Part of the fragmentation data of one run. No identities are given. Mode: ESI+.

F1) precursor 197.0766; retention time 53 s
high, 50-100%:
174.9850
mid, 15-50%:
139.0345
low, 0-15%:
137.0389, 156.9743, 152.0575, 179.0231, 99.0032, 161.0124, 84.9599, 179.9900

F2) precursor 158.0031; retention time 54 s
high, 50-100%:
125.0024
mid, 15-50%:
97.0076, 106.9919
low, 0-15%:
78.9972, 128.9506, 146.9612, 148.0184, 126.0058, 153.9557, 135.9453

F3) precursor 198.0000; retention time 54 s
high, 50-100%:
174.9850
mid, 15-50%:
125.0025, 198.0010, 158.0029, 106.9919, 176.0133
low, 0-15%:
184.9692, 175.9845, 168.9744, 97.0077

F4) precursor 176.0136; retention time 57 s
high, 50-100%:
125.0025
mid, 15-50%:
106.9920, 158.0029, 97.0077, 176.0134
low, 0-15%:
128.9507, 146.9613, 135.9453, 153.9558, 78.9972

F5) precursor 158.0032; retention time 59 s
high, 50-100%:
125.0024
mid, 15-50%:
97.0076, 106.9919
low, 0-15%:
128.9506, 146.9612, 78.9971, 135.9452, 153.9558, 125.9609, 90.9476

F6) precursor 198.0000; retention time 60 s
high, 50-100%:
174.9849, 125.0025
mid, 15-50%:
198.0008, 158.0029, 106.9919, 176.0132
low, 0-15%:
97.0076, 175.9844, 156.9744, 100.0757

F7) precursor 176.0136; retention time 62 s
high, 50-100%:
125.0025
mid, 15-50%:
106.9920, 97.0076, 158.0029, 128.9507, 146.9613, 176.0134
low, 0-15%:
135.9453, 153.9559, 171.0263

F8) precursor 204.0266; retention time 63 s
high, 50-100%:
181.0108
mid, 15-50%:
163.9404, 171.0264, 181.9510, 182.9900
low, 0-15%:
128.9507, 182.0113, 139.9823, 146.9615, 204.0269

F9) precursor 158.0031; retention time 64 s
high, 50-100%:
125.0025
mid, 15-50%:
97.0076, 106.9919
low, 0-15%:
128.9506, 146.9613, 78.9972, 135.9453, 153.9559, 90.9477, 125.9610

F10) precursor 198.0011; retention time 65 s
high, 50-100%:
174.9850, 125.0026
mid, 15-50%:
198.0009, 158.0030, 106.9920, 176.0134
low, 0-15%:
97.0077, 175.9843, 156.9746, 179.9905

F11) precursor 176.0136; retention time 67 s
high, 50-100%:
125.0025
mid, 15-50%:
106.9919, 158.0029, 97.0076, 128.9507, 146.9613, 176.0134
low, 0-15%:
135.9453, 153.9559, 125.9610

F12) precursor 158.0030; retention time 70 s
high, 50-100%:
125.0024
mid, 15-50%:
97.0076, 106.9919
low, 0-15%:
128.9506, 146.9612, 78.9972, 135.9453, 153.9558, 125.9609, 90.9477

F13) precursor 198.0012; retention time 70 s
high, 50-100%:
174.9849, 125.0025
mid, 15-50%:
198.0008, 158.0029, 106.9919, 176.0133
low, 0-15%:
97.0076, 175.9844, 156.9747, 100.0756

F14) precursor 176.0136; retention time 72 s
high, 50-100%:
125.0025
mid, 15-50%:
106.9919, 97.0076, 146.9613, 158.0028, 128.9506, 176.0132
low, 0-15%:
135.9453, 153.9558, 78.9972

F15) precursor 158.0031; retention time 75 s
high, 50-100%:
125.0025
mid, 15-50%:
97.0076, 106.9919
low, 0-15%:
128.9506, 146.9613, 78.9972, 135.9453, 153.9559, 125.9609, 90.9477

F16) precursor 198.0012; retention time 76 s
high, 50-100%:
174.9850, 125.0025
mid, 15-50%:
198.0008, 158.0029, 106.9919, 176.0133
low, 0-15%:
97.0076, 175.9843, 156.9747, 179.9904

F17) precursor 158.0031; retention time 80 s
high, 50-100%:
125.0025
mid, 15-50%:
97.0076, 106.9919
low, 0-15%:
128.9507, 146.9613, 135.9453, 78.9972, 153.9560, 125.9609, 90.9477

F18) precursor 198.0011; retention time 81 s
high, 50-100%:
174.9850, 125.0025
mid, 15-50%:
198.0008, 158.0030, 106.9920, 176.0134
low, 0-15%:
97.0076, 175.9843, 156.9747, 179.9902

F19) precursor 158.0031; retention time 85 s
high, 50-100%:
125.0025
mid, 15-50%:
97.0076, 106.9919
low, 0-15%:
128.9506, 146.9613, 135.9453, 78.9972, 153.9559, 90.9477, 125.9610

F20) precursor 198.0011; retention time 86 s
high, 50-100%:
174.9850, 125.0025
mid, 15-50%:
198.0008, 158.0030, 106.9919, 176.0133
low, 0-15%:
97.0076, 175.9843, 156.9751, 179.9906

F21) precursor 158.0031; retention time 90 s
high, 50-100%:
125.0025
mid, 15-50%:
97.0076, 106.9919
low, 0-15%:
128.9507, 146.9613, 135.9453, 78.9972, 153.9559, 125.9609, 90.9477

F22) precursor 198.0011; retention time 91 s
high, 50-100%:
174.9850, 125.0025
mid, 15-50%:
198.0008, 158.0029, 106.9920, 176.0133
low, 0-15%:
97.0076, 156.9746, 175.9843, 100.0756

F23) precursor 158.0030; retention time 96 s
high, 50-100%:
125.0025
mid, 15-50%:
97.0076, 106.9919
low, 0-15%:
128.9506, 146.9613, 135.9453, 78.9972, 153.9558, 90.9477, 125.9608

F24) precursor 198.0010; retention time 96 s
high, 50-100%:
174.9849, 125.0024
mid, 15-50%:
198.0007, 158.0029, 106.9919, 176.0131
low, 0-15%:
97.0075, 175.9841, 156.9746, 100.0757

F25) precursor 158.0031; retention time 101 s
high, 50-100%:
125.0025
mid, 15-50%:
97.0076, 106.9919, 128.9507
low, 0-15%:
146.9613, 135.9453, 153.9559, 78.9972, 125.9609, 90.9477

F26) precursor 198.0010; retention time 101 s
high, 50-100%:
174.9849, 125.0025
mid, 15-50%:
198.0008, 158.0029, 106.9919, 176.0133
low, 0-15%:
97.0076, 175.9844, 156.9746, 100.0756

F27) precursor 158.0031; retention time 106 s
high, 50-100%:
125.0025
mid, 15-50%:
97.0076, 106.9919
low, 0-15%:
128.9506, 146.9612, 135.9453, 78.9972, 153.9559, 125.9609, 90.9477

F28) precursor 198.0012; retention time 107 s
high, 50-100%:
174.9850, 125.0025
mid, 15-50%:
198.0008, 158.0029, 106.9919, 176.0132
low, 0-15%:
97.0076, 175.9842, 156.9747, 100.0757

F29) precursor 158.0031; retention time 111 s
high, 50-100%:
125.0025
mid, 15-50%:
97.0076, 106.9920
low, 0-15%:
128.9507, 146.9613, 135.9453, 153.9559, 78.9972, 125.9609, 90.9477

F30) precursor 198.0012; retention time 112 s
high, 50-100%:
174.9850, 125.0025
mid, 15-50%:
198.0008, 158.0030, 106.9920, 176.0133
low, 0-15%:
97.0076, 175.9844, 156.9746, 100.0757

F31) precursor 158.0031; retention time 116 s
high, 50-100%:
125.0024
mid, 15-50%:
97.0076, 106.9919
low, 0-15%:
128.9506, 146.9612, 135.9452, 78.9972, 153.9559, 90.9477, 125.9609

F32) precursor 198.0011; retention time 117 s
high, 50-100%:
174.9849, 125.0025
mid, 15-50%:
158.0029, 198.0008, 106.9919, 176.0132
low, 0-15%:
97.0076, 156.9747, 175.9846, 100.0757

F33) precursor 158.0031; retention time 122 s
high, 50-100%:
125.0025
mid, 15-50%:
97.0076, 106.9919
low, 0-15%:
128.9506, 146.9612, 135.9453, 78.9972, 153.9559, 125.9609, 90.9477

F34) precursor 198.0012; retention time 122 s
high, 50-100%:
174.9850, 125.0026
mid, 15-50%:
158.0031, 198.0009, 106.9920, 176.0134
low, 0-15%:
97.0077, 175.9846, 156.9748, 166.0865

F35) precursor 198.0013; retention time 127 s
high, 50-100%:
174.9849, 125.0025
mid, 15-50%:
158.0029, 198.0008, 106.9919, 176.0133
low, 0-15%:
97.0076, 175.9846, 156.9747, 100.0759

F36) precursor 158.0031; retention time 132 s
high, 50-100%:
125.0025
mid, 15-50%:
97.0076, 106.9919
low, 0-15%:
128.9507, 146.9613, 135.9453, 78.9972, 153.9559, 125.9609, 90.9477

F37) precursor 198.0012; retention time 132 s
high, 50-100%:
174.9849, 125.0025
mid, 15-50%:
158.0029, 198.0008, 106.9919, 176.0133
low, 0-15%:
97.0076, 175.9845, 156.9746, 100.0756

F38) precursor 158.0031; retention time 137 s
high, 50-100%:
125.0025
mid, 15-50%:
97.0076, 106.9919
low, 0-15%:
128.9506, 146.9613, 135.9453, 78.9972, 153.9559, 125.9609, 90.9477

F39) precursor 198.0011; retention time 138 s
high, 50-100%:
125.0026, 174.9850
mid, 15-50%:
158.0030, 198.0008, 106.9920, 176.0133
low, 0-15%:
97.0076, 175.9845, 156.9748, 100.0758

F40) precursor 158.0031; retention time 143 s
high, 50-100%:
125.0024
mid, 15-50%:
97.0076, 106.9919
low, 0-15%:
128.9506, 146.9612, 78.9972, 135.9453, 153.9558, 90.9477, 125.9609

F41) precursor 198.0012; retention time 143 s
high, 50-100%:
125.0025, 174.9850
mid, 15-50%:
158.0030, 106.9920, 198.0008, 176.0134
low, 0-15%:
97.0077, 175.9843, 156.9749, 100.0757

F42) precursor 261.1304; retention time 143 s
high, 50-100%:
261.1305
low, 0-15%:
256.9395, 238.9285, 237.9092, 90.9767, 86.0965, 132.1019, 205.1215, 244.9359, 152.0709

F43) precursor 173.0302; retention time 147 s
high, 50-100%:
150.0142, 122.0192
mid, 15-50%:
132.0036
low, 0-15%:
99.0033, 151.0180, 148.9770, 149.9789, 149.9402, 173.0301, 97.0076

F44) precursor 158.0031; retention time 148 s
high, 50-100%:
125.0025
mid, 15-50%:
97.0076, 106.9919
low, 0-15%:
128.9506, 146.9612, 78.9972, 135.9453, 153.9558, 90.9477, 125.9609

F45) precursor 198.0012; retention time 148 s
high, 50-100%:
125.0025, 174.9850
mid, 15-50%:
158.0029, 106.9919, 176.0133, 198.0007
low, 0-15%:
97.0076, 175.9843, 156.9749, 100.0757

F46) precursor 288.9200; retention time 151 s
high, 50-100%:
90.9768
mid, 15-50%:
256.9405, 266.9257, 220.9346, 237.9080
low, 0-15%:
265.9025, 84.9599, 260.9320, 124.0867, 166.0984

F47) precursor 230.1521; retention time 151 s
high, 50-100%:
230.1513
low, 0-15%:
84.9601, 114.0669, 196.9318, 185.7919, 153.9542

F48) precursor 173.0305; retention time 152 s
high, 50-100%:
150.0143, 122.0193
mid, 15-50%:
132.0036
low, 0-15%:
99.0033, 151.0175, 148.9771, 173.0298, 100.1119, 149.9793, 149.9405

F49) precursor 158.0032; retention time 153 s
high, 50-100%:
125.0026
mid, 15-50%:
97.0076, 106.9920
low, 0-15%:
128.9507, 146.9613, 78.9972, 135.9454, 153.9560, 125.9609, 90.9477

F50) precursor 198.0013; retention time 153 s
high, 50-100%:
125.0026, 174.9851
mid, 15-50%:
158.0030, 106.9920, 176.0134, 198.0009, 97.0076
low, 0-15%:
175.9844, 156.9754, 100.0757

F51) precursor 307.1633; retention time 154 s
high, 50-100%:
307.1622
low, 0-15%:
243.1693, 84.0811, 215.1396, 289.1187, 289.1517, 188.1049, 261.9707, 206.1150, 111.0430

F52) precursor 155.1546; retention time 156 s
high, 50-100%:
155.1543
mid, 15-50%:
113.9637, 131.9742
low, 0-15%:
90.9478, 138.0914, 97.0647, 83.0858, 108.9582, 95.0491, 137.0592

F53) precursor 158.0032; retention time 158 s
high, 50-100%:
125.0025
mid, 15-50%:
97.0076, 106.9920
low, 0-15%:
128.9507, 146.9613, 78.9972, 135.9453, 153.9559, 125.9610, 90.9477

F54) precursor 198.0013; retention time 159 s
high, 50-100%:
125.0026, 174.9851
mid, 15-50%:
158.0030, 106.9920, 176.0134, 198.0009
low, 0-15%:
97.0077, 175.9845, 156.9748, 179.9904

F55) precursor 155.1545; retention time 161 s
high, 50-100%:
155.1544
mid, 15-50%:
113.9638, 131.9743
low, 0-15%:
90.9477, 97.0650, 83.0858, 108.9582, 109.1013, 138.0916, 114.0551

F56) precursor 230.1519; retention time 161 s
high, 50-100%:
230.1511
low, 0-15%:
86.0967, 84.0560, 93.0697, 168.1017, 82.1077, 79.9386

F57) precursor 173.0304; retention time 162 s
high, 50-100%:
150.0143, 122.0193
mid, 15-50%:
132.0036
low, 0-15%:
99.0033, 151.0183, 148.9770, 100.1121, 146.0596, 149.9790, 114.0915

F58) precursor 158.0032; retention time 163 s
high, 50-100%:
125.0026
mid, 15-50%:
97.0077, 106.9920
low, 0-15%:
128.9507, 146.9613, 78.9972, 135.9454, 153.9560, 125.9610, 90.9477

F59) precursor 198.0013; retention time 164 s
high, 50-100%:
125.0026, 174.9851
mid, 15-50%:
158.0030, 106.9920, 176.0134, 198.0010
low, 0-15%:
97.0077, 175.9845, 100.0759, 156.9754

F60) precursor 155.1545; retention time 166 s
high, 50-100%:
155.1543
low, 0-15%:
113.9637, 131.9742, 90.9477, 97.0649, 83.0856, 108.9583, 138.0912, 109.0650

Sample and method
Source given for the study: environmental samples
Acquired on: Q Exactive
Preparation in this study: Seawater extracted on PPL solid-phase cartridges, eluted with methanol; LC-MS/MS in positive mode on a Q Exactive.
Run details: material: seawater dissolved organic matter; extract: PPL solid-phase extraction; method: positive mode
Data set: Marine DOM Hawaii K-Bay Survey
Keywords: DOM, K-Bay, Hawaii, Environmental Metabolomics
